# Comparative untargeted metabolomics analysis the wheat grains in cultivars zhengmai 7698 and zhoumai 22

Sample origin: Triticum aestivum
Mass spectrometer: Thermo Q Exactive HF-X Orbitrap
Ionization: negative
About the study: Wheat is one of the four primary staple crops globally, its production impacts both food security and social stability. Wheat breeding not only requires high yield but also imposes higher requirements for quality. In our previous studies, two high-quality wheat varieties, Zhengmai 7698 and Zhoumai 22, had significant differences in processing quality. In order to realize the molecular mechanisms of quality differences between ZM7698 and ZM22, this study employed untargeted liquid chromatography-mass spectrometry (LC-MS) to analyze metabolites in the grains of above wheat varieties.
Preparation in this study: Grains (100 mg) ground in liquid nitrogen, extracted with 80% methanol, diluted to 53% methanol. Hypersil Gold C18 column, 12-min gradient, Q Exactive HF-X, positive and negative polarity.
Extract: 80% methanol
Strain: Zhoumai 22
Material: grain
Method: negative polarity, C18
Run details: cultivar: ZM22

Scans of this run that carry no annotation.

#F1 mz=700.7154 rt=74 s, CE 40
M/Z: 300.9810 280.9122 265.9012 145.9607 128.9600 112.9856
Height: 966 386 398 305 525 999

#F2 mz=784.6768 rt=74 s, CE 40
M/Z: 709.7808 602.6376 484.8421 300.9878 112.9852 99.0214
Height: 253 112 112 999 224 117

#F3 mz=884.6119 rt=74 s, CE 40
M/Z: 710.3474 397.8931 300.9963 63.0896
Height: 248 116 999 96

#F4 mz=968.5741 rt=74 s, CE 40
M/Z: 843.1614 709.8281 315.8532 301.0179 300.9758 296.8857
Height: 164 338 174 321 999 178

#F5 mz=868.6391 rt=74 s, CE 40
M/Z: 711.1466 301.0076 300.9639 112.9851 96.9925 85.8988
Height: 303 999 498 153 141 143

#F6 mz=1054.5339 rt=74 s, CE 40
M/Z: 1007.2156 711.0538 445.4159 301.0115 300.9671 144.9382 128.9600
Height: 222 397 194 999 813 179 301

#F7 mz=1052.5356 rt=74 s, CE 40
M/Z: 1012.1570 778.4209 710.0159 524.0857 432.7109 395.4594 300.9998 158.1915 128.9599
Height: 197 154 259 177 175 176 999 161 262

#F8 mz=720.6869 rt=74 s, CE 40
M/Z: 567.3863 300.9993 261.2361 213.7642 128.9595
Height: 57 275 58 999 101

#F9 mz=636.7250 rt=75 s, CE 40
M/Z: 466.0974 300.9938 191.0809 128.9594
Height: 186 999 167 313

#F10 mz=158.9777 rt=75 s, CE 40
M/Z: 158.9779 130.9826 114.9877 102.9876 86.9926 75.0076 70.9977
Height: 75 999 61 334 89 54 34

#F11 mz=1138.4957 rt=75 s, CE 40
M/Z: 629.5925 610.6977 401.4721 378.9643 220.1158 220.0902 146.9068
Height: 332 352 336 296 748 999 308

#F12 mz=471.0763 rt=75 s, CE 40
M/Z: 341.1086 302.8485 218.8870 214.0122 179.0573 128.9585 89.0238
Height: 272 190 72 37 39 999 52

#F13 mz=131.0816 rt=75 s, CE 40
M/Z: 116.5893 67.7519 66.7986 62.4493
Height: 913 766 683 999

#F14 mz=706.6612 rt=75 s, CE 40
M/Z: 313.7875 300.9820 286.8552 217.0292 128.9595 118.9308 109.0071
Height: 123 246 154 999 143 189 145

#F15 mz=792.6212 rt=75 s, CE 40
M/Z: 709.5068 314.1689 301.0081 300.9648 261.1564 67.0973
Height: 238 198 999 504 156 192

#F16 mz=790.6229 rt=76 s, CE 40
M/Z: 541.9893 470.3292 311.2538 300.9941 218.2667 185.7819 158.8912 112.9974 94.9154
Height: 522 420 486 999 860 403 423 415 389

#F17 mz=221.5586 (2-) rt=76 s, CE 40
M/Z: 319.2060 301.0168 300.9753 266.7325 250.6017 214.0882 206.0225 190.9997 170.0970 161.9055 154.0627 145.7874 145.0609 134.0279 132.0668 128.0349 127.0516 120.0125 101.0239 88.1702 85.8622 78.9582 71.0131 62.5348 62.4311 59.0128 51.4008
Height: 46 74 152 46 48 777 89 103 49 85 115 45 999 103 79 49 153 106 58 41 50 65 40 47 103 66 41

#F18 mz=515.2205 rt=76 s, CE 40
M/Z: 481.9641 398.8288 301.0175 300.9763 256.7693 173.1051 172.8987 170.9034 161.8080 145.0620 131.0825 131.0468 113.0355 112.8964 110.8983 108.9009 96.9685 94.9246 92.9278 78.9578 59.9333
Height: 60 64 114 225 72 97 977 101 59 66 103 221 86 171 304 533 999 128 209 295 62

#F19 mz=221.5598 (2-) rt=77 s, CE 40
M/Z: 300.9905 214.9393 214.9147 203.8703 175.0115 169.0475 161.9053 148.0617 146.0663 146.0456 145.0609 138.7674 134.0286 128.0357 127.0501 124.0069 120.0121 113.0015 109.0400 101.0243 92.9952 85.0287 78.9582 62.4118
Height: 82 336 38 33 31 46 44 40 59 40 999 31 103 89 153 30 60 61 35 31 74 34 65 50

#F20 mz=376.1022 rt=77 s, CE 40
M/Z: 376.1059 301.8810 300.9817 300.0500 250.0949 232.0861 227.9474 214.0503 177.9341 175.0125 160.0618 154.0129 132.0309 112.0413 108.9018 96.9697 92.9267 78.9580
Height: 276 138 320 179 217 201 400 141 106 98 138 294 314 140 396 154 999 487

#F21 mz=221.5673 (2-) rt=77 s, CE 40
M/Z: 218.0634 169.0468 161.9055 148.0623 146.0449 145.0609 134.0288 131.0354 128.0358 127.0504 125.0359 124.0075 120.0122 113.0021 109.0404 102.0563 101.0242 92.9951 78.9586
Height: 71 37 40 37 127 999 92 33 101 161 37 31 52 53 37 42 33 54 45

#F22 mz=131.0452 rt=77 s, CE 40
M/Z: 70.7440 62.3505
Height: 965 999

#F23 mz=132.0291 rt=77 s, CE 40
M/Z: 85.1250 62.3745 56.1045 53.5933
Height: 682 999 715 572

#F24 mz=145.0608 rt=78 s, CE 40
M/Z: 143.0232 101.1540 80.3714 70.9751 70.4666 62.3818 56.8646
Height: 531 589 642 548 536 999 610

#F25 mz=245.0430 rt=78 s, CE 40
M/Z: 245.0432 171.0056 152.9950 108.9009 96.9685 78.9579
Height: 999 347 722 67 63 530

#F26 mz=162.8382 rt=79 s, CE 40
M/Z: 162.8383 101.0241 85.0292 59.0131
Height: 999 7 5 6

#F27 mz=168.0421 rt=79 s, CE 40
M/Z: 96.9590 79.9561 78.9579
Height: 850 61 999

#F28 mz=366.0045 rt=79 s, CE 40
M/Z: 300.9745 242.0795 214.2635 214.2375 195.0506 132.0310 108.9009 78.9579
Height: 35 108 63 105 135 40 999 68

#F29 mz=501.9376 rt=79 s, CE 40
M/Z: 495.8600 421.0057 399.0966 381.4268 300.9951 292.0760 245.0426 244.8356 242.0797 213.9809 213.8788 213.8482 213.8102 213.7690 178.1295 170.9010 168.0444 162.8725 152.9965 110.8989 108.9009 96.9686 94.9247 78.9578 55.9900
Height: 60 62 60 70 148 115 558 68 667 78 59 98 372 228 79 716 136 57 265 71 999 611 166 499 62

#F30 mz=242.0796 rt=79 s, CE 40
M/Z: 242.0798 171.0056 168.0424 152.9950 78.9579
Height: 999 42 500 163 778

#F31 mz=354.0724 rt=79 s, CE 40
M/Z: 354.0727 96.9684 78.9578
Height: 53 999 330

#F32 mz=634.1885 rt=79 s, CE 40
M/Z: 377.0854 348.3714 300.9857 292.0733 242.0798 221.7437 216.7468 168.0438 79.9526 78.9582
Height: 120 131 314 239 618 123 999 124 132 147

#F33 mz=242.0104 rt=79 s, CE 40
M/Z: 171.0056 168.0423 152.9950 78.9579
Height: 44 539 200 999

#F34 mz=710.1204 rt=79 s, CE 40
M/Z: 580.6248 526.0322 300.9973 300.9411 110.8990 85.0062
Height: 295 268 999 310 491 301

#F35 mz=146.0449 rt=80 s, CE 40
M/Z: 141.1393 122.8628 104.6562
Height: 967 999 863

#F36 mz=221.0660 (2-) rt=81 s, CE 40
M/Z: 300.9995 221.0663 203.0579 161.0446 159.0285 141.0195 131.0340 129.0182 125.0244 117.0551 113.0231 111.0442 101.0232 99.0449 99.0077 97.0292 89.0232 87.0083 85.0283 83.0497 83.0127 73.0284 72.9920 71.0127 69.0338 59.0126 57.0338 55.0181
Height: 22 999 13 41 20 11 122 56 9 8 42 32 84 9 20 14 50 14 174 9 32 28 20 84 10 105 17 16

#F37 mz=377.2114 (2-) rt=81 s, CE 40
M/Z: 341.1091 341.0405 215.0324 214.3428 197.0232 179.0558 161.0445 143.0351 119.0338 113.0233 101.0234 89.0233 71.0127 59.0127
Height: 999 33 208 123 42 144 58 32 94 69 76 221 75 124

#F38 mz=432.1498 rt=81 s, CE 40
M/Z: 307.3745 300.9857 175.0481 155.8758 132.0418 89.0354
Height: 489 999 809 464 986 666

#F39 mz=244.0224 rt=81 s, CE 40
M/Z: 170.0464 169.0468 168.0437 155.0009 152.9974 146.0457 140.1319 128.0355 113.0630 92.0874 80.9622 78.9580 69.9060 61.9872
Height: 548 114 172 178 149 154 124 183 95 92 623 999 85 467

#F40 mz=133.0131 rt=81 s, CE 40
M/Z: 114.3735 102.5734 102.1562 97.6320 95.7408 93.3434 82.1924 81.0965 69.4128 55.0010 53.9409
Height: 945 911 872 999 885 970 921 850 904 980 855

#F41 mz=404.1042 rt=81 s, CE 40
M/Z: 214.1745 61.9872
Height: 92 999

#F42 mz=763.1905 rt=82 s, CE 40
M/Z: 665.2297 301.0119 300.9725 213.9116 213.8853 158.0614 96.9685 78.9580
Height: 31 61 66 131 329 34 999 566

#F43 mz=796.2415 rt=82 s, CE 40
M/Z: 760.5214 710.6080 638.4103 539.1442 480.4985 390.9514 300.9910 253.0327 242.0816 197.2066 178.2309 84.0936 68.9445 66.0631
Height: 200 219 175 314 214 150 999 174 192 175 143 152 147 156

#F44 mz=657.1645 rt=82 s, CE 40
M/Z: 568.6089 549.6038 330.9817 300.9944 152.9951 130.1259 78.9587
Height: 45 52 47 422 999 46 181

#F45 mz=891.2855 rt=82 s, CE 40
M/Z: 714.1262 710.3372 301.0069 300.9537
Height: 281 292 999 294

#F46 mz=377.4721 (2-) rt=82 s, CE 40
M/Z: 341.1090 341.0635 300.9850 215.0326 179.0559 119.0340 113.0247 101.0247 89.0232 71.0133 62.4818 59.0132
Height: 999 41 111 172 148 93 61 62 217 74 36 97

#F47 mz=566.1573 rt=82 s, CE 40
M/Z: 566.1586 61.9872
Height: 40 999

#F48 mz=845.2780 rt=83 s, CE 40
M/Z: 710.3665 710.2370 503.1614 428.7448 389.4454 300.9867 283.1116 111.1438
Height: 136 260 464 99 99 999 111 108

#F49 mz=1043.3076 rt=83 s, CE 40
M/Z: 868.6216 783.5483 710.3242 710.2076 539.1421 535.7037 301.0109 300.9681 178.0794
Height: 215 218 222 258 999 204 611 534 185

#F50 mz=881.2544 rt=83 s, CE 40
M/Z: 710.3660 629.6108 539.1443 300.9810 286.6972 239.8492 232.8483 179.0469
Height: 357 216 377 999 188 204 190 182

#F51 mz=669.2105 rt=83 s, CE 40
M/Z: 301.0051 300.9635 165.0397 129.0200 123.9847 75.0077 52.9150
Height: 315 143 999 56 59 285 65
